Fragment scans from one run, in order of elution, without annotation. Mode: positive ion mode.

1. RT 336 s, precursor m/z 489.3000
Very strong: 377.180
Strong: 376.177
Medium: 433.243,321.116,320.114
Weak: 375.174,319.110,432.243

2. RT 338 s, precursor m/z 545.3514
Very strong: 537.008,495.472,491.142
Strong: 449.244,463.860,536.398,507.303
Medium: 527.556,444.794,468.442

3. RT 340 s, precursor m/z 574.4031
Very strong: 524.723
Strong: 556.388,520.539,557.427
Medium: 574.410
Weak: 251.807,548.257,381.367,455.778,396.122

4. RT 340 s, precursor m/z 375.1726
Very strong: 319.111
Strong: 375.174,263.048

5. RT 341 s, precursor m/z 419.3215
Very strong: 192.096,191.090
Strong: 209.123,163.117
Medium: 162.111
Weak: 373.316,190.084,208.117,133.085,372.310

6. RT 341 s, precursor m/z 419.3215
Very strong: 209.108
Medium: 401.333,400.354,191.086,192.105,373.339,208.238
Weak: 372.352,163.099

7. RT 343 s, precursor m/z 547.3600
Very strong: 538.186
Medium: 538.873,529.334,487.302,530.373,475.260
Weak: 488.385

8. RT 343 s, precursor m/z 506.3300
Very strong: 433.243,377.179,376.177
Strong: 489.305,432.240
Medium: 133.086,375.170,488.951
Weak: 177.113,319.119

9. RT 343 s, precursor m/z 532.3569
Very strong: 375.173,431.236
Medium: 487.299
Weak: 319.111

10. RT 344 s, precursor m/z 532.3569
Very strong: 487.237
Medium: 431.194

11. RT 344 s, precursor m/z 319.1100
Very strong: 263.036
Medium: 233.163,301.159

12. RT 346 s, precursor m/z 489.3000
Very strong: 377.179
Strong: 376.176
Medium: 433.242,320.113,321.116
Weak: 375.174,432.236

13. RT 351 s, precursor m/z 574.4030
Very strong: 556.478,557.385
Strong: 452.413
Medium: 520.589,566.146,451.456,524.832,539.307,467.001,548.828

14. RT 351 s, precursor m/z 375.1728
Very strong: 319.111
Strong: 375.174,263.048

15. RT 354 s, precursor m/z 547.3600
Very strong: 538.172
Strong: 529.355,530.353
Medium: 538.969,487.357
Weak: 488.390

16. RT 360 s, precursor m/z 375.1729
Very strong: 319.110
Strong: 375.174,263.048

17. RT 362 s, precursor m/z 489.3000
Very strong: 433.264,472.363
Strong: 432.351,471.370
Medium: 377.200
Weak: 376.201

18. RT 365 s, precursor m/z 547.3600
Very strong: 530.370
Strong: 529.336,487.239
Medium: 480.996,538.290,539.029,533.056
Weak: 488.289,541.289,489.127

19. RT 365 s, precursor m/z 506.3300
Very strong: 489.264
Medium: 399.743,488.423

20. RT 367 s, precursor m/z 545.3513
Very strong: 527.220,478.565
Strong: 528.206,485.182,435.895,472.570,345.230,487.333,457.409,489.139

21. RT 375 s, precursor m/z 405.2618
Very strong: 349.093
Strong: 373.234
Medium: 387.204
Weak: 388.182,345.289

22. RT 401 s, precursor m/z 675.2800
Very strong: 563.157
Strong: 619.220
Medium: 507.094,333.085,389.148,562.162
Weak: 675.284,200.990,618.225

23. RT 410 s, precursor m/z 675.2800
Very strong: 563.157,619.220
Medium: 507.094,389.148,562.163,333.085,675.284
Weak: 618.226,200.990

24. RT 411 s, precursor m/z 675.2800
Very strong: 619.197
Medium: 618.415,568.842
Weak: 563.129

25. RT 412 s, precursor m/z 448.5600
Very strong: 431.462
Strong: 348.720,430.463,131.000
Medium: 129.020,290.112,141.102,439.775
Weak: 209.073,210.087

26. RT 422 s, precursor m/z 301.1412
Very strong: 283.195
Medium: 273.160,255.202,167.083,241.234,240.275,259.156
Weak: 213.129,231.146,245.160

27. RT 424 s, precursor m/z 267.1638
Very strong: 267.162
Medium: 249.121,169.073
Weak: 123.096,209.139,225.255,183.191,231.196,211.201,207.099

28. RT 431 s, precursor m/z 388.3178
Very strong: 371.180
Medium: 172.081,332.119,370.245
Weak: 353.213,347.181,328.237,331.316,352.339

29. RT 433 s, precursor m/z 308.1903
Very strong: 267.189
Medium: 176.103,290.209,218.127,171.198,285.084,129.066
Weak: 308.187,272.223,289.272

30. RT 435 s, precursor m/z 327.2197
Very strong: 267.164
Strong: 285.174
Medium: 268.167
Weak: 286.178

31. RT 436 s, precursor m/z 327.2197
Very strong: 267.129
Medium: 268.146,285.058,327.220
Weak: 309.074

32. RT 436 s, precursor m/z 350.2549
Very strong: 171.120
Medium: 143.089,115.094
Weak: 350.255,218.158,133.105

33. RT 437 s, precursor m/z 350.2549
Very strong: 171.084,218.124
Weak: 332.267,333.271,143.062,144.158

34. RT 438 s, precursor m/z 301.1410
Very strong: 301.137
Medium: 283.167
Weak: 255.229,273.269,259.192,245.264,231.181,241.130,265.259,284.002

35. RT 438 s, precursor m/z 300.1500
Very strong: 283.148,282.226
Strong: 254.218
Medium: 240.122,226.143,265.122,242.304
Weak: 155.152,241.041,258.234

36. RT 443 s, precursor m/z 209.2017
Very strong: 191.086
Strong: 182.207,167.089,149.069
Medium: 139.174,151.188,100.099
Weak: 163.212,166.174,181.106

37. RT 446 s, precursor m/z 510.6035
Very strong: 192.096,210.129
Strong: 163.117,191.090,193.102,164.124
Weak: 162.111,133.085,134.091

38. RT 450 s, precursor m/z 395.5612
Very strong: 377.452,95.115
Weak: 378.258,335.254,307.208,359.311

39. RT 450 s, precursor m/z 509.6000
Very strong: 192.096,191.090
Strong: 163.117,210.129,209.123,162.111
Medium: 193.102,164.124
Weak: 190.084,133.084

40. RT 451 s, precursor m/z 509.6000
Very strong: 491.567,210.083,209.099
Strong: 192.062,191.080
Medium: 162.070,163.127
Weak: 193.069,453.061,190.086

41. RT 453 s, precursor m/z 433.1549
Very strong: 377.079
Strong: 335.153,321.012
Medium: 279.116,326.718,215.216,244.945,415.292
Weak: 222.987,389.328

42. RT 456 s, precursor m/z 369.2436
Very strong: 369.238
Strong: 313.221
Medium: 205.105,351.176,310.171
Weak: 309.110,314.229,337.339,311.304,281.150

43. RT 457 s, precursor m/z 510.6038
Very strong: 192.096,210.129
Strong: 163.117,191.090,193.102,164.124
Weak: 162.111,133.084,134.091

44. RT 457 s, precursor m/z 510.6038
Very strong: 210.128
Strong: 491.663,192.097
Medium: 463.652,191.100,193.104,163.128
Weak: 211.105,209.253

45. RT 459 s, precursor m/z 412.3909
Very strong: 301.142
Strong: 328.083,370.126
Medium: 90.087,391.698,407.866,394.873,150.823

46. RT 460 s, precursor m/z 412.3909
Very strong: 395.297,394.247
Strong: 269.099
Medium: 352.274,353.168,370.150,301.198,403.834,354.254,403.212

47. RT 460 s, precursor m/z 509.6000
Very strong: 192.096,191.090
Strong: 163.117,210.129,209.123
Medium: 162.111,193.103,164.124
Weak: 190.084,133.085

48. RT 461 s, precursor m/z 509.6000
Very strong: 491.551,210.097
Strong: 209.102,192.086,490.582,191.081
Medium: 462.559,162.111,163.092
Weak: 193.084

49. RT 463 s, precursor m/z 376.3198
Very strong: 359.099
Strong: 358.257,341.265
Medium: 157.084,320.191,317.091,299.230
Weak: 261.125,319.124,99.068

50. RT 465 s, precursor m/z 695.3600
Very strong: 637.332
Strong: 686.687
Medium: 687.614,638.326,658.471,677.415,688.251
Weak: 659.422,678.475,656.551

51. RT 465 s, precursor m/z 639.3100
Very strong: 583.251
Strong: 527.188
Medium: 582.249,526.186,639.315,394.092
Weak: 395.093,393.088,337.025,338.029

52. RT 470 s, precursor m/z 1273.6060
Very strong: 581.245
Strong: 525.180
Medium: 637.306
Weak: 393.089

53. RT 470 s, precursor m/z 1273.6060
Very strong: 637.269
Strong: 581.231
Medium: 525.161

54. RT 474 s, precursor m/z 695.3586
Very strong: 686.798
Weak: 676.513,658.756,422.430

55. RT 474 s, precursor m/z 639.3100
Very strong: 583.250
Medium: 527.188,582.248,526.185,639.314
Weak: 394.091,395.093,393.087

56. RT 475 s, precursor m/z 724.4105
Very strong: 706.398,707.418,637.357,638.290
Strong: 705.478,668.219,715.484
Medium: 659.425,664.438,650.427

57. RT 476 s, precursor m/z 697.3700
Very strong: 637.258
Strong: 659.208
Medium: 660.301,638.336
Weak: 688.240,688.995,625.943

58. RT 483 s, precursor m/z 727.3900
Very strong: 669.334
Strong: 613.271
Medium: 727.387,369.184
Weak: 670.342,557.207

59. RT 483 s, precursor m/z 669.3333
Very strong: 369.185,613.272
Strong: 557.209,313.122
Medium: 669.336,181.027,283.111,614.277
Weak: 370.188,245.095

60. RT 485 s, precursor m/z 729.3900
Very strong: 670.337
Strong: 671.339,614.276
Medium: 729.398,615.278,669.333,613.269
Weak: 370.187,369.182

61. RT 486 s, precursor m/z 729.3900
Very strong: 670.361
Medium: 669.498,671.351

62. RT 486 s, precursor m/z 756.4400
Very strong: 669.334
Strong: 613.272
Medium: 756.437,369.184
Weak: 133.087

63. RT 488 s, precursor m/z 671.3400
Very strong: 370.187,614.275,615.277
Strong: 369.184,558.212,671.340,559.215,371.190
Medium: 313.121,314.125

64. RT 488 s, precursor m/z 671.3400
Very strong: 614.341
Strong: 615.170
Medium: 613.572
Weak: 558.224,370.189,369.206

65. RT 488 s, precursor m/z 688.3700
Very strong: 184.074
Medium: 133.087,471.104,509.680,226.044,596.126,409.103,132.171,133.099,311.663

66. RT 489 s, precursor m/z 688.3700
Very strong: 671.424
Weak: 670.446,645.453

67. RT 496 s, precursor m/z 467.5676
Very strong: 167.097
Strong: 449.517
Medium: 121.060,120.072
Weak: 168.078

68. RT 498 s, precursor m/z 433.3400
Very strong: 223.139,205.106,206.112
Strong: 163.117,373.317
Medium: 133.109,162.111
Weak: 191.112,372.310,204.100

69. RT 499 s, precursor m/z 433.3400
Very strong: 223.150
Strong: 401.326
Medium: 415.443,400.384,373.340,205.163,414.422,206.109
Weak: 133.093,372.268

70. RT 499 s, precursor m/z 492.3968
Very strong: 475.228,474.459
Strong: 483.284,447.434,434.482,473.315,457.221,433.230,432.271
Medium: 429.224

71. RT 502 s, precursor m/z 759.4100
Very strong: 401.210
Strong: 701.359
Medium: 245.095
Weak: 241.063,371.199

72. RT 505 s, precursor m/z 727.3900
Very strong: 427.189,669.334
Strong: 671.280,613.272
Medium: 615.213,371.131
Weak: 239.035,656.359,238.785,313.127

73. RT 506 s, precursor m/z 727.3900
Very strong: 669.376
Medium: 671.421,709.344,667.418,427.144,691.363
Weak: 718.602,668.518,642.107,641.146

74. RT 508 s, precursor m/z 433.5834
Very strong: 415.478
Strong: 133.065
Weak: 166.038

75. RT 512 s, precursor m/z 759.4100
Very strong: 401.211
Strong: 701.360
Medium: 283.264,245.094,284.267
Weak: 371.200,241.063

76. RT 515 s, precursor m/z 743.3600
Very strong: 685.310
Strong: 629.246,743.356
Medium: 369.184
Weak: 573.189

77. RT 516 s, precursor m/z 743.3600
Very strong: 685.357
Medium: 684.572
Weak: 683.291

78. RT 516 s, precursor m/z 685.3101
Very strong: 369.185,629.248,573.185
Strong: 313.122
Medium: 685.310,181.027,283.110
Weak: 517.123,261.072,399.177

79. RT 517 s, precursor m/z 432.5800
Very strong: 133.084
Medium: 133.108
Weak: 114.067

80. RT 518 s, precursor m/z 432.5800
Very strong: 133.049
Medium: 415.259
Weak: 320.891,114.040

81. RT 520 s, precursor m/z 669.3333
Very strong: 369.184,613.272
Strong: 557.208,669.335,313.121
Medium: 181.027,283.111
Weak: 245.095

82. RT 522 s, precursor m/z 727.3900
Very strong: 669.333
Strong: 613.273
Medium: 670.337,369.184,133.086,557.208,184.074,357.144
Weak: 614.275,545.380

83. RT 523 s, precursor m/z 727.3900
Very strong: 669.287,727.379
Medium: 709.552,667.329,691.407,642.142
Weak: 701.646,597.302,708.821,481.217

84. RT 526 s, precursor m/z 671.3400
Very strong: 614.275,370.187
Strong: 369.184,615.277,558.212,671.340
Medium: 559.214,371.190,313.121,181.027

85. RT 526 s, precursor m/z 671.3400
Very strong: 614.382
Strong: 615.202
Medium: 613.716
Weak: 558.222,370.207,369.215

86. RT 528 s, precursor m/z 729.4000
Very strong: 671.332
Medium: 670.489,669.319,711.449

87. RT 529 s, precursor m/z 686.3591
Very strong: 496.283
Strong: 503.377,332.409,301.214,258.307,169.794
Medium: 437.431,500.054,110.132,422.226

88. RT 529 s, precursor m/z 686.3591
Very strong: 669.565
Strong: 668.537
Medium: 627.254,630.361,628.561,626.091,477.488
Weak: 571.667,431.076,496.405

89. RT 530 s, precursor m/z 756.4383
Very strong: 669.248
Strong: 738.516,671.448
Medium: 696.441,737.365,739.555,613.233,699.356,538.291,698.264

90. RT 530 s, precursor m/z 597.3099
Very strong: 331.130,295.196
Strong: 387.191,283.264,339.240,133.086,338.238,219.173,340.240
Medium: 369.187

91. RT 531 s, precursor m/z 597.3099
Very strong: 579.471
Strong: 580.531,537.307
Medium: 578.662,387.145,295.258,539.380,536.500,561.368,538.493

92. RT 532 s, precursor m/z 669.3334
Very strong: 369.184,613.271
Strong: 557.208,669.334,313.121
Medium: 181.027,283.110
Weak: 245.095,501.145

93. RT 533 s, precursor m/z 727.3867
Very strong: 669.403
Strong: 709.414
Medium: 681.717,691.299,667.280
Weak: 577.257,615.167,625.018,642.053,718.361

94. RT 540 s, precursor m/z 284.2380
Very strong: 224.175,266.198
Strong: 267.232,252.231
Medium: 248.305,200.074,242.295,238.099,234.290
Weak: 122.924

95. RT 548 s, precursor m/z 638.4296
Very strong: 582.289
Strong: 354.192,353.189
Medium: 526.227,165.032,581.285
Weak: 582.217,297.126,525.224,298.130

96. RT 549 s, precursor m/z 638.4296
Very strong: 582.252
Medium: 581.422
Weak: 354.147,353.158

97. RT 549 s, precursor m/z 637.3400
Very strong: 637.345
Strong: 581.287,353.189
Medium: 525.226
Weak: 297.126,582.290,165.032,525.160,241.064

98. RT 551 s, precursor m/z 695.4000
Very strong: 637.344
Strong: 695.396
Medium: 581.280
Weak: 353.189

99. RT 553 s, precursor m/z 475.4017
Very strong: 205.149
Strong: 146.112,337.194,131.112
Medium: 132.096,296.259,237.175,267.113
Weak: 405.255,149.025

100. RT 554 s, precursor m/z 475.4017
Very strong: 443.353
Medium: 417.235,457.258,415.102,337.205
Weak: 429.370,458.282,439.210,296.279,419.331

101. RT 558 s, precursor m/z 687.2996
Very strong: 631.238,575.175
Strong: 387.150
Medium: 331.087,687.301,198.993,519.112

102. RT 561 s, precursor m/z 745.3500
Very strong: 727.590
Strong: 728.627
Medium: 685.533,701.372
Weak: 726.490,687.387,660.326,709.178,684.763,615.410

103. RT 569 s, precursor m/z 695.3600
Very strong: 184.074
Medium: 185.077

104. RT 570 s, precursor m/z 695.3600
Very strong: 184.052
Strong: 677.288,637.373
Medium: 635.393,678.318,621.372,659.220,613.146
Weak: 657.066,636.361

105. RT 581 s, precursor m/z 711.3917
Very strong: 653.314
Medium: 369.143,652.700

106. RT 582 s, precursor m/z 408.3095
Very strong: 267.177,266.173,250.179
Strong: 248.162,249.165
Medium: 268.178,390.302,178.120
Weak: 164.104,221.176

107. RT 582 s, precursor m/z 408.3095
Very strong: 250.168,221.201,266.173
Strong: 362.315,406.352,249.175
Medium: 222.173,220.194,390.282
Weak: 248.164

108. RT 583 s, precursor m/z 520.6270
Very strong: 462.539,503.321
Medium: 502.408
Weak: 461.342

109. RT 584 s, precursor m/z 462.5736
Very strong: 145.068
Strong: 143.105
Medium: 444.464
Weak: 429.699,146.064

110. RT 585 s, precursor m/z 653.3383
Very strong: 369.184
Strong: 447.171
Medium: 181.027,653.343
Weak: 597.221,621.312,541.160,353.188

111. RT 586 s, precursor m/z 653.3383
Very strong: 369.189
Medium: 447.195,597.325

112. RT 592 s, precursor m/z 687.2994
Very strong: 631.239,575.177,387.151
Strong: 331.088
Medium: 198.994,632.243,687.303,576.180,519.114,388.155

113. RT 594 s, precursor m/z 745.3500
Very strong: 687.300
Strong: 631.239
Medium: 745.356
Weak: 575.171,184.074,387.148,131.117,260.238,547.805,477.185

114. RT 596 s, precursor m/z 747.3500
Very strong: 689.405
Strong: 688.338
Medium: 687.298,739.151
Weak: 729.603

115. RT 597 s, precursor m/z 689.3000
Very strong: 633.236,577.172
Strong: 389.147
Medium: 632.241,689.299,576.178,333.084,200.990,388.154,521.109

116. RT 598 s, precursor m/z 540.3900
Very strong: 184.074
Strong: 104.107,185.077
Medium: 186.078,540.395,105.110,522.384

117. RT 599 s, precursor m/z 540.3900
Very strong: 522.390
Strong: 521.464
Medium: 184.063
Weak: 185.051,186.052

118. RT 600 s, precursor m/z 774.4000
Very strong: 687.379
Medium: 757.723,671.377,756.477,714.610
Weak: 738.275,716.637,689.012,735.918,715.807

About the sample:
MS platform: LTQ Velos ETD
Study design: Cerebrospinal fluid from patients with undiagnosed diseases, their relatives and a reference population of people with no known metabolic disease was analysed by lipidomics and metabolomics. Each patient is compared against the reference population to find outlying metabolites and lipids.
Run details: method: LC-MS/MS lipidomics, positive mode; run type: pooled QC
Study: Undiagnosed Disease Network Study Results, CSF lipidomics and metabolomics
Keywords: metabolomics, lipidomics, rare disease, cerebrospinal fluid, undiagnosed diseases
